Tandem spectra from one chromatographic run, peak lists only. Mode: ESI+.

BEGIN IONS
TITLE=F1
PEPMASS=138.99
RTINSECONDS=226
113.964 41
115.970 999
121.028 313
121.102 132
END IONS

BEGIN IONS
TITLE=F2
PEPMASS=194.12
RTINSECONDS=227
107.049 60
116.967 16
135.044 417
136.112 55
141.970 134
142.978 57
147.957 15
170.973 290
194.117 999
END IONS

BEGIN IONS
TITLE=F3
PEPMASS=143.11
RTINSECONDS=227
101.071 81
101.950 62
102.014 138
107.086 36
119.961 56
120.024 999
125.096 110
143.107 151
END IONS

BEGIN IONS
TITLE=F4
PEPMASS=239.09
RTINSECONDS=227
105.034 82
163.075 76
192.949 175
215.965 50
218.929 45
239.089 999
END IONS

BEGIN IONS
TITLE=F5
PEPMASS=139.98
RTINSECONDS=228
116.966 999
139.982 773
END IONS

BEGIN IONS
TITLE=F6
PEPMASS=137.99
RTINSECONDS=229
114.971 999
116.967 57
137.987 672
END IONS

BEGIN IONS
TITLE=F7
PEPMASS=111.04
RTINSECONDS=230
100.634 999
END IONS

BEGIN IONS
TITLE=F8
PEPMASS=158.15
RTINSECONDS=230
102.092 242
106.992 319
125.003 335
158.154 999
END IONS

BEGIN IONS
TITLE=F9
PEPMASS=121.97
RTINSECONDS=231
116.966 999
END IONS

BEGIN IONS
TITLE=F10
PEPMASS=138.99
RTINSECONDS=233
111.081 44
113.963 74
115.970 999
116.972 32
121.028 365
121.101 155
END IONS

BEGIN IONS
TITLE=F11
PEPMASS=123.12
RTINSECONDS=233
100.025 359
105.034 47
115.900 36
116.966 43
117.966 224
118.035 57
123.117 999
END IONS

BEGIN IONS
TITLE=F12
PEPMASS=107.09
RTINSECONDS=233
102.528 51
105.070 999
END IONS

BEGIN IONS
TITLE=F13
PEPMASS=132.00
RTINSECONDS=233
104.009 54
113.964 432
115.965 101
122.019 999
END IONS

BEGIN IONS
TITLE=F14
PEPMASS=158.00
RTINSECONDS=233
102.092 257
106.992 732
125.003 999
158.003 32
END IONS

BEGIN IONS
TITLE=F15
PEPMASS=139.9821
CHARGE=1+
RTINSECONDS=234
116.966 999
139.982 719
END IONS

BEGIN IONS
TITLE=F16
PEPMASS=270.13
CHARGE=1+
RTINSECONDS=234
176.143 449
184.052 123
194.073 61
212.083 601
252.115 999
END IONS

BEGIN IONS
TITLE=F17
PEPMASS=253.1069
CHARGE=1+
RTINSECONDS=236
133.065 94
161.096 62
171.081 45
175.076 196
179.108 40
189.091 215
189.939 48
193.086 90
197.117 53
199.075 558
207.066 498
207.102 280
217.086 999
235.096 903
END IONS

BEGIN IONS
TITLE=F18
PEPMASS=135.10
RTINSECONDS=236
105.070 58
107.049 215
107.086 999
END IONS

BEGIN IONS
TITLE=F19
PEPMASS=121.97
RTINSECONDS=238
116.966 999
END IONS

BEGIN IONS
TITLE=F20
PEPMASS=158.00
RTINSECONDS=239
102.092 152
106.992 800
125.003 999
END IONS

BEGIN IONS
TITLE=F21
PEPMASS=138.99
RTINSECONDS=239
111.081 34
113.964 56
115.970 999
116.972 35
121.029 383
121.101 217
END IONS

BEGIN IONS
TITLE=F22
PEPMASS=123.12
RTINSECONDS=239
100.025 195
117.966 226
123.117 999
END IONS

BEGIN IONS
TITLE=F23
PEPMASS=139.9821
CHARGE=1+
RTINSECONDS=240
116.966 999
139.982 677
END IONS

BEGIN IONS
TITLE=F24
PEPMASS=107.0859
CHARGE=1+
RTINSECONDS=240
105.070 511
107.086 999
END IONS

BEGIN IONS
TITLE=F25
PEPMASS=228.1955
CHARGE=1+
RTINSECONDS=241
107.086 108
109.101 999
111.081 172
119.086 216
121.101 102
123.117 150
133.101 325
135.117 89
137.096 129
147.116 161
149.133 91
151.148 207
175.148 978
193.158 309
END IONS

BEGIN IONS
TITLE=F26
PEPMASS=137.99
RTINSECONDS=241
114.971 999
116.967 38
137.987 645
END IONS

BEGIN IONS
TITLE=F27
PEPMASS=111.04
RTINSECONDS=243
103.076 999
END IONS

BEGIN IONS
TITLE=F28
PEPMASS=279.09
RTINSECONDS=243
149.023 861
219.057 160
279.093 999
END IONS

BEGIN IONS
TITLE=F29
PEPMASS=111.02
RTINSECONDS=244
111.044 576
111.081 999
111.092 133
END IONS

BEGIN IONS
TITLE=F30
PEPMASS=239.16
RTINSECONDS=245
105.034 470
136.144 118
163.076 254
192.948 275
198.931 123
215.965 275
239.162 999
END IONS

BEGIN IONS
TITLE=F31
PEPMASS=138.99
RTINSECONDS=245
111.081 96
113.964 83
115.970 999
116.972 95
121.028 404
121.101 147
END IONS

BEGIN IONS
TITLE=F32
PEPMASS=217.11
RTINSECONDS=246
101.060 72
111.044 622
129.055 93
129.070 213
155.070 798
173.081 999
193.947 206
199.096 81
END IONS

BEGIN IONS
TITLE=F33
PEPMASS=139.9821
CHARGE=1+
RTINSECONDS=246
116.966 999
139.982 745
END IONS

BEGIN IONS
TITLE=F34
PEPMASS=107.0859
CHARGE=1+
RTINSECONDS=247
105.070 461
107.086 999
END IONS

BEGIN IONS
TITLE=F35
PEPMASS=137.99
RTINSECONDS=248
114.971 999
116.967 35
137.987 687
END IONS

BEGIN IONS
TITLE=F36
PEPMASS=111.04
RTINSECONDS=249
111.044 386
111.081 999
111.092 262
111.169 40
END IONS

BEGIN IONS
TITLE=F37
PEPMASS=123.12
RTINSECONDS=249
100.025 247
117.967 225
123.117 999
END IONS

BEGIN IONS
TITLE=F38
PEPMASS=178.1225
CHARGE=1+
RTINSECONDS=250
119.049 308
132.102 16
150.026 101
154.941 75
154.969 37
172.952 79
178.122 999
END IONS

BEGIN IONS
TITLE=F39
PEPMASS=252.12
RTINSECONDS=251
196.060 647
200.919 146
218.929 80
224.091 999
228.913 128
246.923 39
252.123 846
END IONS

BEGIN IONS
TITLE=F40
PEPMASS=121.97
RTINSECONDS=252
116.966 999
121.966 31
END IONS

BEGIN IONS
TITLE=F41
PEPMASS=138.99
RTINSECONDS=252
111.081 108
113.964 121
115.970 999
116.972 46
121.029 450
121.065 33
121.101 191
131.974 33
END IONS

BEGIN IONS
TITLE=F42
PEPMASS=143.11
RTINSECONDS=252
101.071 163
101.950 116
102.013 156
107.086 34
113.964 30
119.960 31
120.024 999
125.096 182
143.107 182
END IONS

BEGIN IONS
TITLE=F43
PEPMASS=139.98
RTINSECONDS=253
116.966 999
139.982 730
END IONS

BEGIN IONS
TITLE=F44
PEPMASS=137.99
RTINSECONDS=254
114.971 999
137.987 568
END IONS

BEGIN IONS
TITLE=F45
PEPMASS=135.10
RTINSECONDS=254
105.070 71
107.049 192
107.086 999
119.085 37
END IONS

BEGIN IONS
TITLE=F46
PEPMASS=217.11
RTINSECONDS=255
101.060 106
111.044 456
126.842 47
129.055 58
129.070 129
135.080 78
155.070 954
161.095 69
173.081 999
193.947 361
199.096 202
END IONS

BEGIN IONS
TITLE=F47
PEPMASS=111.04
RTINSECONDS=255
111.044 484
111.056 66
111.081 999
111.092 275
END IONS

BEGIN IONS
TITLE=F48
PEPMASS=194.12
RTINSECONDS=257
107.049 28
111.968 13
118.954 11
135.044 366
136.112 71
141.970 169
142.978 46
147.958 14
152.962 18
170.973 271
179.788 12
194.117 999
END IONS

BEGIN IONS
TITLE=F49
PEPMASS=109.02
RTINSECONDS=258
107.086 999
END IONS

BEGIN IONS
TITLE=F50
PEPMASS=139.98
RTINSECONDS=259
116.966 999
139.982 671
END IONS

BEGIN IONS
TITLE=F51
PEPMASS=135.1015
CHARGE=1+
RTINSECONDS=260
105.070 66
107.050 190
107.086 999
END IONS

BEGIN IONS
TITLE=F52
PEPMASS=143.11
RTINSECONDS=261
101.071 208
101.950 51
102.013 196
107.086 31
114.965 30
120.024 999
125.060 35
125.096 250
143.107 204
END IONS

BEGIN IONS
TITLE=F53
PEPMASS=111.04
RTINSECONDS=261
111.045 317
111.055 55
111.081 999
111.092 152
END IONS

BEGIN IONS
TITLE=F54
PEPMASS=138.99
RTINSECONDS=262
111.081 71
113.964 250
115.970 999
116.972 149
121.029 520
121.101 200
END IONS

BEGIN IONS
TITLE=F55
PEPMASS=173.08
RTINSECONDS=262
111.044 36
122.019 502
131.930 197
132.004 310
149.940 233
150.014 999
173.079 689
END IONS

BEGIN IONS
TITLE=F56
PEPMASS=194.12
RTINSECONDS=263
107.049 20
129.947 10
135.044 339
136.112 50
141.970 131
142.978 54
147.957 13
147.968 10
151.063 13
166.086 57
170.973 233
179.094 22
194.117 999
END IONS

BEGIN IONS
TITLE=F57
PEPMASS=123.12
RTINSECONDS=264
100.024 293
117.967 140
123.117 999
END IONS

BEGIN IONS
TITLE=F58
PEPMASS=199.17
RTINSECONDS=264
100.076 375
106.992 90
111.117 999
125.003 177
158.003 194
191.173 43
END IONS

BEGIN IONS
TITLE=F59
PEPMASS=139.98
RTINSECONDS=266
116.966 999
139.982 688
END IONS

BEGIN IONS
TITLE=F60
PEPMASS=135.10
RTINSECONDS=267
105.070 91
107.049 214
107.086 999
109.065 54
END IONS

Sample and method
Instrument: qExactive
Study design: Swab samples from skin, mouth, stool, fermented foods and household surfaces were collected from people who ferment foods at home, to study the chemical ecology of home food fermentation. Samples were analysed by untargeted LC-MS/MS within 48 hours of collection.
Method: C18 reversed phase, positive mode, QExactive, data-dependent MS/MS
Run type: blank
Title: Fermentation Festival Samples GNPS
Accession: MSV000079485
